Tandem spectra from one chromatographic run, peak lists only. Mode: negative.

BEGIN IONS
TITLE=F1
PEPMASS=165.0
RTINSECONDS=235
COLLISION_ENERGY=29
73.7 21
86.8 13
92.1 16
92.8 35
100.9 24
102.1 17
103.0 11
118.9 12
120.9 42
131.8 13
132.9 68
134.0 16
136.0 21
137.0 76
146.8 67
148.9 100
149.8 23
165.0 32
END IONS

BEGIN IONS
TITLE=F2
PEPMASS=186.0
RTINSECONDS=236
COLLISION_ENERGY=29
90.8 13
91.9 30
92.9 11
122.8 16
124.0 35
125.0 42
141.0 45
141.9 16
146.0 14
147.0 31
148.0 39
148.9 13
155.0 18
166.1 39
167.0 100
168.0 49
169.1 15
186.2 11
END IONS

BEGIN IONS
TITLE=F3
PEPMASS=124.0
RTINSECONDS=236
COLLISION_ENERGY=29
59.8 6
61.7 100
79.2 17
79.8 51
80.8 3
90.8 7
91.7 3
92.9 4
96.8 7
104.9 10
123.9 69
END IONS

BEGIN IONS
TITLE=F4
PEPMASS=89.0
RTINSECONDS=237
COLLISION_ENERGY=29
88.0 11
88.8 100
END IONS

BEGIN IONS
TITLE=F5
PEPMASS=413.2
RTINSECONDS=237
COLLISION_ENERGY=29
240.9 100
242.1 6
END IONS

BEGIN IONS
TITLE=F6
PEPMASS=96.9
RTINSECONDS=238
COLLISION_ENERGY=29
52.5 3
96.7 100
END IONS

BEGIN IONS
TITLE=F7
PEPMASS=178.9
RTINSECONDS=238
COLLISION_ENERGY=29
70.7 3
86.6 5
88.6 43
100.7 5
106.7 10
112.9 8
118.7 33
130.3 3
131.0 11
134.7 30
136.0 3
140.8 4
142.9 63
148.9 12
150.0 3
158.9 3
160.9 100
179.0 6
END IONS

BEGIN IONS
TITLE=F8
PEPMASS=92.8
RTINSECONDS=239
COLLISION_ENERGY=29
61.1 1
74.9 1
92.8 100
END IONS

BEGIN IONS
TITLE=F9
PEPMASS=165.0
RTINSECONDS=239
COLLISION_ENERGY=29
73.8 21
74.8 16
86.6 17
92.7 44
99.9 12
100.8 31
102.0 15
102.9 15
121.0 44
131.9 20
132.9 63
134.9 12
135.9 30
136.9 67
146.9 61
148.9 100
149.8 14
164.9 45
END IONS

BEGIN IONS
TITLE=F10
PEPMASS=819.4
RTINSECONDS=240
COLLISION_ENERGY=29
257.1 4
301.2 10
337.3 3
517.3 100
518.4 13
696.3 8
697.4 9
743.6 3
747.3 3
756.5 2
775.3 12
776.5 4
787.4 24
788.4 6
END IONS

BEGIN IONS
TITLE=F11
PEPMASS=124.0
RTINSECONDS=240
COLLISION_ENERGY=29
61.7 100
69.0 2
78.6 7
79.7 77
80.7 4
90.8 5
92.9 3
94.6 6
96.9 9
104.0 3
105.0 10
106.1 3
123.9 86
END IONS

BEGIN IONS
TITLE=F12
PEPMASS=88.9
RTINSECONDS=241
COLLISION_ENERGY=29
87.8 8
88.8 100
END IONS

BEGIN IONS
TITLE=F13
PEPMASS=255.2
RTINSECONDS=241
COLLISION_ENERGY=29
89.0 11
125.0 43
178.0 7
193.2 10
210.1 13
211.0 45
212.0 11
222.8 19
224.9 12
226.1 8
227.2 9
228.0 15
236.2 7
237.3 100
238.3 13
243.0 11
248.9 27
255.1 89
END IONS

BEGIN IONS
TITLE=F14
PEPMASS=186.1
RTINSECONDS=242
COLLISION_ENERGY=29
74.9 13
90.8 12
91.9 11
92.9 10
110.7 8
116.8 9
121.9 13
122.7 11
123.9 23
124.9 40
140.9 81
142.0 10
147.0 18
148.0 20
149.1 8
165.8 15
167.0 100
168.0 31
END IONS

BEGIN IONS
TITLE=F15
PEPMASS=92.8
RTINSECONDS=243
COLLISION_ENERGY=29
60.0 1
92.7 100
END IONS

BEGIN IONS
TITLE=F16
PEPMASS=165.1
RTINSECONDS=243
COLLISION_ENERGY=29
73.8 23
74.8 27
86.6 13
92.8 40
99.8 15
100.9 32
101.9 18
119.9 12
121.0 49
131.9 13
132.8 61
133.9 24
135.9 35
136.9 100
146.9 43
149.0 69
149.8 11
164.9 35
END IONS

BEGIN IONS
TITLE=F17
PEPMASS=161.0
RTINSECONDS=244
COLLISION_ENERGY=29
58.6 11
72.8 17
82.8 6
84.9 9
88.8 25
96.8 16
100.8 23
112.8 19
114.8 16
116.6 100
124.7 6
128.9 7
130.2 7
130.8 48
131.9 6
132.8 33
143.0 17
161.0 28
END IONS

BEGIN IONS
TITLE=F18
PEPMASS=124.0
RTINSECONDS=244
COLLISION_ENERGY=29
59.7 3
61.6 100
79.6 72
90.8 9
91.9 4
104.1 8
104.9 10
105.9 5
108.7 4
123.9 73
END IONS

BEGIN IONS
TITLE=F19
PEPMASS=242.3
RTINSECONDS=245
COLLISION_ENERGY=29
181.0 65
182.0 8
224.2 7
225.1 100
226.2 14
END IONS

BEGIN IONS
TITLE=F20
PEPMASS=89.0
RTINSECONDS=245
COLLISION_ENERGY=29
58.9 1
76.1 1
88.7 100
END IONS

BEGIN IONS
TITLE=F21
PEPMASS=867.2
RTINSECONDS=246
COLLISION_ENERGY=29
600.7 12
622.2 11
630.1 14
760.1 12
801.6 9
803.6 23
817.7 9
822.4 10
823.5 8
824.5 13
826.5 15
828.7 15
832.5 100
833.5 35
834.4 28
847.8 38
849.5 38
850.7 20
END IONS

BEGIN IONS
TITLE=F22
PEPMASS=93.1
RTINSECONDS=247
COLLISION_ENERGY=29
61.0 1
92.8 100
END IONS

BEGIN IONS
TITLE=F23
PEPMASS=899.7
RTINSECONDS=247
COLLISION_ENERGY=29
520.3 17
656.4 31
660.2 31
732.8 19
746.5 35
785.5 23
806.4 21
838.5 16
851.7 14
854.4 46
856.4 44
860.1 43
862.5 100
866.5 32
868.4 44
870.4 20
880.2 38
882.1 40
END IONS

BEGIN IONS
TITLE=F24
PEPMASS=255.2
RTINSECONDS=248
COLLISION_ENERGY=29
174.2 5
180.9 7
192.1 10
193.2 24
195.1 10
196.9 12
209.2 7
210.1 15
211.1 38
212.2 24
213.5 13
227.2 12
236.2 39
237.2 53
238.0 12
240.6 15
249.3 23
255.4 100
END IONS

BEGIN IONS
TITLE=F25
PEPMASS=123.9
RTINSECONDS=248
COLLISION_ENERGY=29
59.6 4
61.7 93
77.0 3
79.5 75
80.9 2
90.8 5
91.9 3
104.3 4
105.0 6
123.8 100
END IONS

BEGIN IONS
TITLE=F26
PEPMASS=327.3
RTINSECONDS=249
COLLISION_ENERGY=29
155.1 2
171.0 100
172.1 12
200.0 3
201.0 16
202.1 3
211.2 6
221.0 4
229.2 15
239.0 7
247.2 3
273.1 3
290.1 3
291.2 23
292.3 5
308.1 2
309.1 18
310.3 5
END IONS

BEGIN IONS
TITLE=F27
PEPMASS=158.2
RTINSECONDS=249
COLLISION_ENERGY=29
157.0 5
158.1 100
END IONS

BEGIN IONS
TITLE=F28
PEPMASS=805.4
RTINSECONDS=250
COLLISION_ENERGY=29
682.4 4
773.4 100
774.4 19
END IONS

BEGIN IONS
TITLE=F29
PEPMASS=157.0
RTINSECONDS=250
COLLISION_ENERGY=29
156.0 10
157.1 100
END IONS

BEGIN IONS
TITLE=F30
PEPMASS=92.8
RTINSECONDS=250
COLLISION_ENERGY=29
91.7 9
92.7 100
END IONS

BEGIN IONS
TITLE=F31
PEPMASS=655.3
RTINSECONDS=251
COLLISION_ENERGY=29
327.3 100
END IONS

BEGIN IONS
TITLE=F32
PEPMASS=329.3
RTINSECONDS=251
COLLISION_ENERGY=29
171.0 15
172.2 16
209.2 9
210.2 15
211.2 25
212.1 42
221.1 7
222.1 17
229.1 51
230.2 100
231.1 11
239.0 5
240.1 16
248.3 9
274.2 6
292.1 73
293.2 9
310.2 32
END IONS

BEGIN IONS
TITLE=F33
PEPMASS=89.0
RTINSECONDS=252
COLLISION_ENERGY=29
87.8 10
88.8 100
END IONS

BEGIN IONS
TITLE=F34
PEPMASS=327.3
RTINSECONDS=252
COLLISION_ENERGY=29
155.1 6
171.0 53
172.1 6
193.2 4
201.0 7
209.1 14
211.1 43
212.2 6
221.1 17
229.1 100
230.1 14
239.1 18
247.1 9
273.2 6
291.2 79
292.2 15
309.3 33
310.4 5
END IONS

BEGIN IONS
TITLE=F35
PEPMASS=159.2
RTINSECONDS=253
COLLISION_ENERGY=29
158.1 100
159.1 8
END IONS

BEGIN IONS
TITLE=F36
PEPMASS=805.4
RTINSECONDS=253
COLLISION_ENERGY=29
606.4 2
650.3 5
651.4 3
682.3 6
683.2 3
728.4 6
729.4 14
730.4 4
760.3 4
772.4 51
773.5 100
774.5 35
END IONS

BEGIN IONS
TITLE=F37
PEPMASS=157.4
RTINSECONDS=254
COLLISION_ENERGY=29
75.9 1
95.0 1
97.1 1
99.0 1
100.0 1
103.9 1
110.9 1
112.0 1
113.0 1
113.9 1
115.0 1
125.0 1
127.1 1
129.0 1
130.2 1
157.4 100
END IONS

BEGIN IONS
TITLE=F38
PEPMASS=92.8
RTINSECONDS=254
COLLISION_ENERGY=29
59.9 1
92.7 100
END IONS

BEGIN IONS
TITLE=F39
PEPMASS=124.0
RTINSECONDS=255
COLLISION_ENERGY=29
59.8 9
61.8 65
78.8 8
79.8 37
80.8 6
90.8 8
92.8 3
96.8 6
103.8 6
104.9 2
123.8 100
END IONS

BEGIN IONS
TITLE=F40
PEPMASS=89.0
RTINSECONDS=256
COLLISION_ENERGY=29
88.0 15
88.8 100
END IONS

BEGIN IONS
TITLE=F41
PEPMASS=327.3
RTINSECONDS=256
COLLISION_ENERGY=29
170.9 100
171.9 9
183.0 9
201.1 37
202.1 4
209.2 5
210.9 16
213.1 13
221.1 6
229.2 29
230.1 5
239.0 7
273.2 9
291.2 50
292.3 9
308.2 10
309.2 90
310.3 14
END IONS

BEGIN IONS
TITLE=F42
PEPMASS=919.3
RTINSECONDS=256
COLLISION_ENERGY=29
559.3 5
567.1 4
813.3 7
814.5 8
821.5 8
828.4 4
836.5 20
843.5 5
868.8 4
875.8 3
878.4 10
882.3 15
884.9 100
886.3 18
891.3 7
896.3 4
900.2 16
909.7 4
END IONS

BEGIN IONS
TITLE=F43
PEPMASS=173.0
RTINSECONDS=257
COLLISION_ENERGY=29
126.9 100
127.9 7
128.8 3
154.0 6
154.9 6
173.0 92
END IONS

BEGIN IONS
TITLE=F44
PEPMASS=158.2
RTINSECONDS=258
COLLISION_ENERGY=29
157.3 22
158.1 100
END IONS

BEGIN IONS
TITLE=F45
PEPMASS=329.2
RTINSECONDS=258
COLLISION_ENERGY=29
144.9 5
183.0 40
184.1 4
195.1 10
213.2 4
293.2 10
309.2 2
311.2 100
312.3 21
END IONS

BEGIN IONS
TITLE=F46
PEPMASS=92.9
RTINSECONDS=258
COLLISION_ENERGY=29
91.9 17
92.8 100
END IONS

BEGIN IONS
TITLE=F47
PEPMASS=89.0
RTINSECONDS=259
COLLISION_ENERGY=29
87.9 11
88.8 100
END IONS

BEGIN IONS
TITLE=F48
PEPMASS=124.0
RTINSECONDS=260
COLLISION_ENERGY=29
59.8 5
61.6 71
79.1 22
79.8 46
90.8 10
96.7 7
103.8 5
104.9 8
106.0 3
123.9 100
END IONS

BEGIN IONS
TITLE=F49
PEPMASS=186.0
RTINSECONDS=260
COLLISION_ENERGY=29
90.8 14
91.8 21
92.7 19
116.0 13
122.0 9
122.9 18
124.0 38
124.9 33
140.0 9
140.9 41
141.9 13
146.8 47
147.9 41
154.0 7
165.8 30
166.9 100
168.0 48
185.9 9
END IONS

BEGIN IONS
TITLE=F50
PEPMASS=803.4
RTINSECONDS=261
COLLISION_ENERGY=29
727.4 9
728.3 4
771.5 100
772.5 41
END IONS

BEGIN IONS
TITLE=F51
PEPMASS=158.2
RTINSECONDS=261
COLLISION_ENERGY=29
157.1 19
158.1 100
END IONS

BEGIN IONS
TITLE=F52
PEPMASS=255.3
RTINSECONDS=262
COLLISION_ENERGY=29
211.1 5
227.9 100
229.0 9
237.4 3
240.9 2
255.3 13
END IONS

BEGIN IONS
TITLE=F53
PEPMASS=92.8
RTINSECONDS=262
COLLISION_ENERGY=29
91.7 13
92.8 100
END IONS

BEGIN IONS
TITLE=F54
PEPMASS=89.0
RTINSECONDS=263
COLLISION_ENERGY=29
71.0 1
88.8 100
END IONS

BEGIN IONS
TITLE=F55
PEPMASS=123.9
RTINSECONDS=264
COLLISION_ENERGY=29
61.8 82
78.9 15
79.8 52
80.8 6
90.8 12
96.9 2
103.9 5
105.0 7
106.0 2
108.1 3
123.9 100
END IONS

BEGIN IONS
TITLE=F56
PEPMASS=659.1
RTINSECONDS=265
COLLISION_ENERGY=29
329.3 100
END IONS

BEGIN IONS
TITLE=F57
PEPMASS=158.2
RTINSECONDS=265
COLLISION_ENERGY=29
157.0 21
158.0 100
END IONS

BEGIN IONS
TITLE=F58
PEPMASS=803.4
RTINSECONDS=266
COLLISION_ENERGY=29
727.5 2
771.4 100
772.4 14
END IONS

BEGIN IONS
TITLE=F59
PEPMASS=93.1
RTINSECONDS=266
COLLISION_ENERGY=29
73.9 1
92.8 100
END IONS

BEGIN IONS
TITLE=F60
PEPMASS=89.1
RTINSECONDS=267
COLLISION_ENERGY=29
88.6 100
END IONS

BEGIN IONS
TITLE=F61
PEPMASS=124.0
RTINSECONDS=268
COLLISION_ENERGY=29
59.9 4
61.7 77
79.0 9
79.7 43
80.8 4
82.0 2
90.8 5
96.7 3
104.8 5
108.6 3
110.0 2
123.8 100
END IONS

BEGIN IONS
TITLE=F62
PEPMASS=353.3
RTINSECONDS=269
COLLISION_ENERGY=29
124.9 69
126.0 7
137.0 10
151.0 6
153.0 7
177.0 7
193.0 6
194.9 100
196.1 6
203.2 5
221.2 8
239.1 10
252.1 11
291.2 13
309.2 85
310.3 11
334.1 7
335.1 8
END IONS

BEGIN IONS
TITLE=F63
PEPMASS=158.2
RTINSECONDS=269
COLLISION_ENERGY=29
112.9 1
158.1 100
END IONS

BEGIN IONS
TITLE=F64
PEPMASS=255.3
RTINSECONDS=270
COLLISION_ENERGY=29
130.0 6
167.0 8
178.8 5
193.1 17
195.2 26
197.1 7
210.0 19
211.0 71
212.1 10
217.3 7
222.6 16
224.9 14
226.8 23
236.2 16
237.1 64
238.1 24
249.3 28
255.2 100
END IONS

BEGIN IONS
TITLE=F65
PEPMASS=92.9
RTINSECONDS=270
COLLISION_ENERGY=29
91.9 14
92.9 100
END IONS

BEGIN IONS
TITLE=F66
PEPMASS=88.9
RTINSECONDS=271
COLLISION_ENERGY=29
87.9 13
88.8 100
END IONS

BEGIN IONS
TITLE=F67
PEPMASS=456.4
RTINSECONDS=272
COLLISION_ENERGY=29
132.0 5
297.4 13
298.3 3
340.2 39
341.3 100
342.2 20
412.4 37
413.3 11
438.3 5
END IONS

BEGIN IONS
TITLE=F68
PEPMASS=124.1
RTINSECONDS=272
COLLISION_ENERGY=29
59.9 5
61.7 81
79.7 65
80.7 5
90.8 5
92.8 3
96.6 3
104.1 4
104.9 4
107.0 2
123.9 100
END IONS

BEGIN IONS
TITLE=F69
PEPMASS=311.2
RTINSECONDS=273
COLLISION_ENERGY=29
267.1 85
268.1 15
292.4 5
293.3 100
294.2 18
END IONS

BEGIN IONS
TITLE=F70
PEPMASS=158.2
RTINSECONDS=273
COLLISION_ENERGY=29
112.9 1
158.0 100
END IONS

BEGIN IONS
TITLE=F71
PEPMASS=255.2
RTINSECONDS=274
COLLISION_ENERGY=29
128.9 5
150.3 5
183.1 35
194.9 7
208.9 7
210.5 9
211.1 22
212.2 6
223.1 8
226.1 8
227.2 5
234.1 6
236.1 12
237.1 49
238.3 13
239.3 5
249.1 7
255.2 100
END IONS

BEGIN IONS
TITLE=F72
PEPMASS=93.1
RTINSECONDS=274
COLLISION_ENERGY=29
91.8 9
92.8 100
END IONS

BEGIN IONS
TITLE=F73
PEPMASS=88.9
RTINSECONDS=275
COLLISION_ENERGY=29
59.0 1
88.7 100
END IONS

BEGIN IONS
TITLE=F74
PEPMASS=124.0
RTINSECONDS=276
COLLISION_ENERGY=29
61.8 65
68.9 3
79.0 9
79.8 26
80.7 4
90.8 16
91.9 6
96.8 10
104.9 9
105.8 5
123.9 100
END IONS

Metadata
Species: Nicotiana tabacum
Method: LC-MS negative ion mode, Thermo LTQ
Material: leaf
Strain: White Burley
Study: M-CMV infected Nicotiana tabacum
Repository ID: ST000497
